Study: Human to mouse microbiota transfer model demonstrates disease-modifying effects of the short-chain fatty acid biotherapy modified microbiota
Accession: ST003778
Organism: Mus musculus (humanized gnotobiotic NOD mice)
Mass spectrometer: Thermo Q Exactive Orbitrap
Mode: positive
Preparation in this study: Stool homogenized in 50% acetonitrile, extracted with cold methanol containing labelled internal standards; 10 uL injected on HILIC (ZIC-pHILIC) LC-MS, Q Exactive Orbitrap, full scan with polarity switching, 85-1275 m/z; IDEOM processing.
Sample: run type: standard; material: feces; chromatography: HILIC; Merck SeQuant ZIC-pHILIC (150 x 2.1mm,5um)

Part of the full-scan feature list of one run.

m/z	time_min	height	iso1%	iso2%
100.1123	14.74	2.1e5	-	-
340.3289	14.74	2.0e5	-	-
212.1122	14.75	2.7e5	-	-
493.8127	14.75	1.2e5	-	-
88.0757	14.77	1.8e5	-	-
117.0661	14.77	1.6e5	-	-
453.2781	14.77	1.4e5	-	-
343.1538	14.78	1.3e5	-	-
158.1654	14.78	1.1e5	-	-
331.7562	14.80	2.9e5	-	-
277.7315	14.80	1.1e5	-	-
524.8106	14.80	1.1e5	-	-
413.7914	14.82	1.2e5	-	-
373.2586	14.82	1.1e5	-	-
263.9111	14.82	9.5e4	-	-
311.0621	14.83	1.4e5	-	-
149.1177	14.83	1.3e5	-	-
89.1074	14.83	1.1e5	-	-
317.1727	14.83	9.7e4	-	-
232.0429	14.83	9.4e4	-	-
156.0771	14.85	3.9e5	-	-
138.0553	14.85	2.3e5	-	-
150.0272	14.85	1.5e5	-	-
148.0607	14.85	1.4e5	-	-
405.1993	14.85	1.3e5	-	-
90.0551	14.86	3.3e5	-	-
305.0537	14.86	1.8e5	-	-
494.1710	14.86	1.5e5	-	-
147.1688	14.86	1.2e5	-	-
427.1978	14.88	2.6e5	-	-
269.0552	14.88	1.2e5	-	-
362.2419	14.88	1.2e5	-	-
333.0440	14.88	1.1e5	-	-
158.1182	14.88	9.3e4	-	-
169.0865	14.90	9.3e4	-	-
144.0584	14.91	1.3e5	-	-
214.0327	14.91	1.2e5	-	-
209.0692	14.91	9.8e4	-	-
327.1017	14.93	5.5e5	-	-
232.0920	14.93	4.6e5	-	-
212.1329	14.93	2.8e5	-	-
212.0632	14.93	2.2e5	-	-
340.2944	14.93	1.9e5	-	-
340.1935	14.93	1.7e5	-	-
184.0610	14.93	1.4e5	-	-
147.0767	14.93	1.2e5	-	-
134.0603	14.93	1.1e5	-	-
228.1232	14.93	1.1e5	-	-
129.1025	14.93	9.7e4	-	-
130.0502	14.94	5.3e5	-	-
127.0326	14.94	1.4e5	-	-
302.5650	14.94	1.1e5	-	-
212.0139	14.94	9.2e4	-	-
702.4963	14.94	8.9e4	-	-
682.5213	14.96	1.2e5	-	-
227.1990	14.96	1.1e5	-	-
212.1763	14.96	1.1e5	-	-
324.9081	14.96	9.2e4	-	-
498.3423	14.96	9.1e4	-	-
270.0497	14.97	1.9e5	-	-
274.9357	14.97	1.0e5	-	-
116.0344	14.99	1.9e5	-	-
220.0197	14.99	1.8e5	-	-
456.3524	14.99	1.5e5	-	-
214.0118	14.99	1.1e5	-	-
679.5727	14.99	9.2e4	-	-
242.0015	15.01	1.3e5	-	-
232.1411	15.01	1.2e5	-	-
246.1339	15.01	1.0e5	-	-
143.0111	15.01	9.2e4	-	-
340.2044	15.02	2.0e5	-	-
452.3567	15.02	1.2e5	-	-
228.2068	15.02	1.1e5	-	-
262.1440	15.02	9.8e4	-	-
381.1228	15.04	3.0e5	-	-
146.0928	15.04	2.7e5	-	-
135.0485	15.04	1.5e5	-	-
192.0506	15.04	1.3e5	-	-
161.1149	15.04	1.2e5	-	-
197.1009	15.04	9.7e4	-	-
453.4100	15.05	1.6e5	-	-
679.4520	15.05	1.0e5	-	-
360.1497	15.05	9.3e4	-	-
97.9948	15.07	1.0e5	-	-
203.0534	15.09	1.4e5	-	-
238.9882	15.09	9.4e4	-	-
235.1180	15.09	9.2e4	-	-
88.0394	15.10	4.2e5	-	-
198.9961	15.10	1.5e5	-	-
212.0552	15.10	1.4e5	-	-
154.0502	15.12	2.0e5	-	-
115.0392	15.12	1.0e5	-	-
113.0712	15.13	5.0e5	-	-
114.0552	15.13	1.4e5	-	-
225.1966	15.13	1.4e5	-	-
220.8880	15.13	1.1e5	-	-
398.3253	15.13	9.1e4	-	-
263.9112	15.13	9.0e4	-	-
102.0551	15.15	2.2e5	-	-
120.0658	15.15	1.8e5	-	-
171.1020	15.15	9.4e4	-	-
105.0701	15.15	9.0e4	-	-
235.0813	15.17	3.9e5	-	-
340.1920	15.17	1.6e5	-	-
212.1230	15.17	1.6e5	-	-
340.3157	15.17	1.4e5	-	-
173.0811	15.17	1.2e5	-	-
288.1106	15.17	1.1e5	-	-
454.1486	15.17	1.0e5	-	-
480.8213	15.17	9.8e4	-	-
128.0822	15.17	9.1e4	-	-
307.2133	15.18	1.0e5	-	-
214.0328	15.18	1.0e5	-	-
630.0713	15.20	3.5e5	-	-
264.0271	15.20	1.5e5	-	-
132.1022	15.20	1.4e5	-	-
277.7312	15.20	1.3e5	-	-
187.1448	15.20	1.0e5	-	-
145.9859	15.20	1.0e5	-	-
111.0555	15.20	1.0e5	-	-
679.5725	15.20	8.9e4	-	-
239.1495	15.20	8.9e4	-	-
625.1160	15.21	4.0e5	26	-
88.0758	15.21	2.3e5	-	-
100.1123	15.21	2.1e5	-	-
162.0767	15.21	1.4e5	-	-
213.1234	15.21	1.2e5	-	-
327.1201	15.21	1.1e5	-	-
171.9598	15.21	9.4e4	-	-
652.0530	15.23	2.7e5	-	-
144.0716	15.23	1.1e5	-	-
122.5474	15.23	1.1e5	-	-
171.1208	15.23	9.4e4	-	-
212.0679	15.25	2.0e5	-	-
144.1017	15.25	1.9e5	-	-
340.2041	15.25	1.6e5	43	-
186.0767	15.25	9.0e4	-	-
340.8307	15.25	8.9e4	-	-
496.1556	15.26	2.0e5	-	-
144.0693	15.26	1.8e5	-	-
204.0877	15.26	1.8e5	-	-
246.1342	15.26	9.2e4	-	-
144.0653	15.28	1.7e5	-	-
674.0343	15.28	1.7e5	-	-
702.4970	15.28	9.3e4	-	-
130.1343	15.29	9.0e4	-	-
196.0280	15.31	2.8e5	-	-
212.0624	15.31	2.1e5	-	-
236.0733	15.31	2.0e5	-	-
184.0740	15.31	1.7e5	-	-
144.0930	15.31	1.7e5	-	-
155.1547	15.31	1.4e5	-	-
227.1994	15.31	1.2e5	-	-
163.1332	15.31	1.0e5	-	-
118.0501	15.31	8.9e4	-	-
424.8582	15.32	1.1e5	-	-
129.9573	15.32	9.6e4	-	-
89.0711	15.34	4.3e5	-	-
340.2261	15.34	2.5e5	-	-
302.5654	15.34	1.4e5	-	-
548.8658	15.34	9.6e4	-	-
418.8493	15.34	8.9e4	-	-
158.1180	15.34	8.8e4	-	-
177.0552	15.36	1.8e5	-	-
218.0100	15.36	1.1e5	-	-
265.8866	15.36	9.8e4	-	-
648.8159	15.36	9.7e4	-	-
173.1288	15.37	9.9e4	-	-
469.1069	15.39	5.9e5	24	-
212.1284	15.39	2.2e5	-	-
178.0174	15.39	2.0e5	-	-
86.0602	15.41	1.1e5	-	-
240.1323	15.41	9.7e4	-	-
540.7798	15.41	9.0e4	-	-
122.0768	15.42	9.5e4	-	-
258.9372	15.44	1.4e5	-	-
152.9725	15.44	1.2e5	-	-
564.8319	15.44	1.1e5	-	-
228.1233	15.44	1.1e5	-	-
358.9181	15.44	9.3e4	-	-
121.0399	15.44	9.2e4	-	-
123.0847	15.45	2.4e5	-	-
192.9656	15.47	1.3e5	-	-
480.8210	15.47	1.1e5	-	-
197.1289	15.47	8.9e4	-	-
464.8822	15.49	1.0e5	-	-
358.8816	15.50	1.2e5	-	-
122.5474	15.50	1.1e5	-	-
96.9574	15.52	5.8e5	-	-
212.1309	15.52	2.8e5	-	-
144.0657	15.52	1.7e5	-	-
172.1701	15.52	1.1e5	-	-
268.1912	15.52	1.1e5	-	-
215.1757	15.52	1.0e5	-	-
212.0333	15.52	9.9e4	-	-
143.1546	15.53	2.7e5	-	-
146.0939	15.53	1.4e5	-	-
285.7431	15.55	2.5e5	-	-
103.1231	15.55	1.1e5	-	-
122.0860	15.55	1.0e5	-	-
